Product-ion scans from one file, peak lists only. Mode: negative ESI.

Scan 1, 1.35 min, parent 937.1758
**intense (50-100%)** 216.0658
**moderate (15-50%)** 130.9424 584.3917 622.0855

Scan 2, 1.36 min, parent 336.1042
**intense (50-100%)** 61.9882
**faint (0-15%)** 78.9590 96.9695 160.8948 226.1289

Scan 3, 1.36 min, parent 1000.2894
**intense (50-100%)** 142.9521 303.8405 374.8284 640.9855 858.2476 982.0476

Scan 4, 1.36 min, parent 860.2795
**intense (50-100%)** 78.5543 86.9016 146.6092 303.8296 402.8459

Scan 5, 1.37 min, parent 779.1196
**intense (50-100%)** 123.8311 329.1622 406.8135 433.7543 675.3856

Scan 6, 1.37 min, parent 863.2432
**intense (50-100%)** 70.6066 78.5747 115.5852 242.6237 300.7366 336.0788 642.9937

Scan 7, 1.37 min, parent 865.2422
**intense (50-100%)** 112.0667 220.7475 451.2439 586.8583
**moderate (15-50%)** 185.1760

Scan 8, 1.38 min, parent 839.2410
**intense (50-100%)** 127.9494 178.1749 189.8368 218.1023 238.2132 526.6996 836.0863

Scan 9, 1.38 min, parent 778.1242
**intense (50-100%)** 216.1247
**moderate (15-50%)** 217.9228 248.7663 313.7990 328.3052

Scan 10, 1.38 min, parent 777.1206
**intense (50-100%)** 215.9012
**moderate (15-50%)** 66.8073 90.4065 90.9357 91.0131 167.4264

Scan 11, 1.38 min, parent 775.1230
**intense (50-100%)** 216.2953 216.3203
**moderate (15-50%)** 61.6668 72.3653 93.2291 93.7620 108.6731 361.1130 499.8593

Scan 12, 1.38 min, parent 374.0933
**intense (50-100%)** 61.9883

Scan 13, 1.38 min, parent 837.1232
**intense (50-100%)** 217.6153 217.6370
**moderate (15-50%)** 61.9483 127.6125 143.6450 153.6114 741.0957

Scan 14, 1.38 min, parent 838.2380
**intense (50-100%)** 215.8229
**moderate (15-50%)** 75.9545 384.0185 551.4703 646.3342
**faint (0-15%)** 144.1080

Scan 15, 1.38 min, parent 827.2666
**intense (50-100%)** 217.7688 217.7932
**moderate (15-50%)** 194.0052 543.9816 579.7417 711.9589

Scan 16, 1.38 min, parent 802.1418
**intense (50-100%)** 216.0247
**moderate (15-50%)** 215.9999 322.1008 384.8556 404.1569 555.2844 606.4452

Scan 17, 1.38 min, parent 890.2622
**intense (50-100%)** 61.9883
**moderate (15-50%)** 89.4206 103.3852 138.6863 230.4912 347.3580 380.0824

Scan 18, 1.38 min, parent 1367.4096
**intense (50-100%)** 217.9675
**moderate (15-50%)** 367.9905 687.7066 701.1837

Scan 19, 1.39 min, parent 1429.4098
**intense (50-100%)** 763.1940
**moderate (15-50%)** 764.1926
**faint (0-15%)** 231.0662 338.0884 665.2134 888.1699

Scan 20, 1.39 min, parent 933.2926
**intense (50-100%)** 216.3861
**moderate (15-50%)** 67.2245 80.6334 86.6131 95.7959 107.5422 232.5424 635.4650

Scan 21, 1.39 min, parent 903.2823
**intense (50-100%)** 219.1346 366.7100 632.6782 773.5818

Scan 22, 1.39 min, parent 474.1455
**intense (50-100%)** 132.0300
**moderate (15-50%)** 88.0402 215.9411
**faint (0-15%)** 68.9947 206.1898 221.7717 303.8339

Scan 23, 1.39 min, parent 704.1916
**intense (50-100%)** 61.2519 86.4850 212.3947 306.0889

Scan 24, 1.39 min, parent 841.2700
**intense (50-100%)** 216.0599
**moderate (15-50%)** 231.0928 294.9589 359.0101

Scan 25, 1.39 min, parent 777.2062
**intense (50-100%)** 77.0754 125.9980 253.1555 605.6747

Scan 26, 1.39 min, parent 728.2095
**intense (50-100%)** 61.9882
**moderate (15-50%)** 254.6876 382.6272 701.1826
**faint (0-15%)** 109.7303 274.4881

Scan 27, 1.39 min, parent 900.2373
**intense (50-100%)** 84.9625 126.0257 161.8198 164.1664 392.0112

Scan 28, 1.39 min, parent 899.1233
**intense (50-100%)** 215.9673
**moderate (15-50%)** 129.1264 308.3616 368.6566

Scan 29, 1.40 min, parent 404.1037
**intense (50-100%)** 61.9883

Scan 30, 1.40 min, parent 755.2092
**intense (50-100%)** 215.8057
**moderate (15-50%)** 145.9964 215.8309 225.2127 429.4455

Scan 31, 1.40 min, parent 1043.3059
**intense (50-100%)** 215.9447
**moderate (15-50%)** 103.0060 215.9191 303.8421 469.4488 546.5538 842.8885

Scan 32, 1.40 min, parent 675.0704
**intense (50-100%)** 215.8169
**moderate (15-50%)** 64.9320 86.9961 128.9956 286.7746 351.2892

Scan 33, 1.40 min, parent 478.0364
**intense (50-100%)** 61.9882 135.9208
**moderate (15-50%)** 215.8027
**faint (0-15%)** 75.0086 135.0302 143.0455 306.0763 343.8330

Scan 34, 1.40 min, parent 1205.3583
**intense (50-100%)** 215.9981
**moderate (15-50%)** 252.8240 380.9980 498.7698 760.5917

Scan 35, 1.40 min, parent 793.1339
**intense (50-100%)** 81.9206 115.9479 209.1853 303.8203

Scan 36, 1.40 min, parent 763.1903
**intense (50-100%)** 78.9588 96.9693
**moderate (15-50%)** 79.8844 352.3675 409.8786

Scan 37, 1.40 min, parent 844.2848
**intense (50-100%)** 216.2888
**moderate (15-50%)** 97.2652 107.0705 187.1891 201.1372

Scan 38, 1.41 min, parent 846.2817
**intense (50-100%)** 218.0017 218.0237
**moderate (15-50%)** 74.1020 207.2112 387.4549

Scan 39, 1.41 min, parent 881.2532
**intense (50-100%)** 217.7610 217.7852
**moderate (15-50%)** 206.8370 304.0923 337.1542 642.3946 744.5953

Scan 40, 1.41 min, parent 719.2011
**intense (50-100%)** 215.8358
**moderate (15-50%)** 58.7690 94.3478 152.5686 159.4329 204.6406 207.5017 307.8458

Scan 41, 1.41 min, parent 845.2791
**intense (50-100%)** 216.7937
**moderate (15-50%)** 104.0156 114.8457 130.9442 174.8270 218.1220 341.1112

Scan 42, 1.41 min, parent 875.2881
**intense (50-100%)** 95.9449 210.9296 335.4122 803.0620

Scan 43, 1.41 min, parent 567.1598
**intense (50-100%)** 61.9883
**faint (0-15%)** 78.9591 96.9696 216.0463 225.0016 323.0276 325.0299

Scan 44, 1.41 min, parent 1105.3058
**intense (50-100%)** 78.9590 96.9695 216.0179 763.1812
**moderate (15-50%)** 134.9874 238.7899 347.9511 356.8629

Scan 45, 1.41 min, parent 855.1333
**intense (50-100%)** 81.0013 99.9719 184.9968 381.2787 385.0163 790.3850 800.4214

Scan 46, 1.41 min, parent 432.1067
**intense (50-100%)** 88.9879
**moderate (15-50%)** 60.9930 89.9912

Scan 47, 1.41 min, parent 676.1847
**intense (50-100%)** 52.9804 193.1640 260.0638 260.2948 305.3417 418.9468

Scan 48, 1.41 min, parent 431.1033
**intense (50-100%)** 88.9879
**faint (0-15%)** 60.9930 215.9855 216.0109

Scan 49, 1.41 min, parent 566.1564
**intense (50-100%)** 61.9883

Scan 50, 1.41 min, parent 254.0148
**intense (50-100%)** 61.9884 78.9591 167.0373
**moderate (15-50%)** 89.0065

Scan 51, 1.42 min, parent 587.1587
**intense (50-100%)** 78.9589 245.0429
**moderate (15-50%)** 96.9695 152.9956 346.0546
**faint (0-15%)** 108.9017 171.0063 241.0112 243.1580 441.0140

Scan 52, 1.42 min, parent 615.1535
**intense (50-100%)** 215.9971
**moderate (15-50%)** 218.9798 500.3082 537.6005

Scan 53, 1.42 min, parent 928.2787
**intense (50-100%)** 216.0780
**moderate (15-50%)** 138.1060 143.9751 217.1944 597.4065 634.6030 649.5522

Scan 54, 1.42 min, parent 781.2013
**intense (50-100%)** 96.9695 215.8816
**moderate (15-50%)** 69.9308 334.1972

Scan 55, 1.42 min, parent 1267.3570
**intense (50-100%)** 96.9695 314.6594 513.2943 760.5060

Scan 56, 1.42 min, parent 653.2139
**intense (50-100%)** 63.0208 97.9553 156.0982 316.2582

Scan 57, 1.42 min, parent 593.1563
**intense (50-100%)** 88.9879
**moderate (15-50%)** 60.9930

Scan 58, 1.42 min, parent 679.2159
**intense (50-100%)** 50.9953 57.8945 60.0322 100.0589 114.0147 203.0441 324.8707 465.7354 518.5108

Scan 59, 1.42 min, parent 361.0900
**intense (50-100%)** 78.9590 99.9256 115.9207 225.0011
**moderate (15-50%)** 96.9598 116.9283 167.7974 221.1488 325.1131 361.0896

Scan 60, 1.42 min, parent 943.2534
**intense (50-100%)** 216.4792
**moderate (15-50%)** 92.0981 138.7248 167.4229 176.8223 241.9259
